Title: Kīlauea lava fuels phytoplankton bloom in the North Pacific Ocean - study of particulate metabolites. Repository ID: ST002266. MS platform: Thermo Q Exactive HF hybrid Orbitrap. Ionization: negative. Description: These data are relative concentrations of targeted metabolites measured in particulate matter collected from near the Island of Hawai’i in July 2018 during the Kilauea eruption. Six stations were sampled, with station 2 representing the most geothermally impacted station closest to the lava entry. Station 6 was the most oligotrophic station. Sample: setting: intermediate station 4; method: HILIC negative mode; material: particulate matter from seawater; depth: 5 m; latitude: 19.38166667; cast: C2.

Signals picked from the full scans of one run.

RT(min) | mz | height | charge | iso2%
12.48 | 61.1147 | 3.7e5 | - | -
12.50 | 76.9688 | 6.9e5 | - | -
12.51 | 60.9829 | 5.4e5 | - | -
12.51 | 61.0011 | 5.4e5 | - | -
12.57 | 106.0399 | 7.2e5 | - | -
12.61 | 132.0292 | 8.9e5 | - | -
12.61 | 75.9934 | 8.0e5 | - | -
12.70 | 123.9010 | 8.1e5 | - | -
12.78 | 61.1146 | 3.7e5 | - | -
12.81 | 76.9688 | 6.4e5 | - | -
12.83 | 60.9831 | 5.3e5 | - | -
12.95 | 60.9829 | 5.4e5 | - | -
13.04 | 121.0433 | 7.5e6 | 1 | 1
13.04 | 77.0534 | 8.3e5 | - | -
13.06 | 117.0182 | 1.7e6 | 1 | -
13.06 | 78.9177 | 1.4e6 | - | -
13.09 | 61.1147 | 4.0e5 | - | -
13.10 | 106.0399 | 4.9e5 | - | -
13.13 | 80.9156 | 1.6e6 | - | -
13.15 | 60.9831 | 5.3e5 | - | -
13.21 | 171.0153 | 7.2e5 | - | -
13.23 | 145.0133 | 5.7e5 | - | -
13.24 | 60.8694 | 3.7e5 | - | -
13.35 | 78.9177 | 1.1e6 | - | -
13.35 | 123.9010 | 8.7e5 | - | -
13.43 | 61.0006 | 6.3e5 | - | -
13.44 | 80.9640 | 5.8e5 | - | -
13.44 | 157.0149 | 3.7e5 | - | -
13.52 | 106.0399 | 9.7e5 | - | -
13.57 | 60.9830 | 6.2e5 | - | -
13.58 | 102.9876 | 5.5e5 | - | -
13.60 | 346.8721 | 8.8e5 | - | -
13.61 | 123.9010 | 9.5e5 | - | -
13.61 | 106.0399 | 8.3e5 | - | -
13.61 | 249.9767 | 5.4e5 | - | -
13.63 | 348.8698 | 7.0e5 | - | -
13.64 | 165.0186 | 9.8e5 | 1 | -
13.70 | 60.9828 | 4.7e5 | - | -
13.77 | 106.0399 | 9.0e5 | - | -
13.77 | 107.0352 | 4.3e5 | - | -
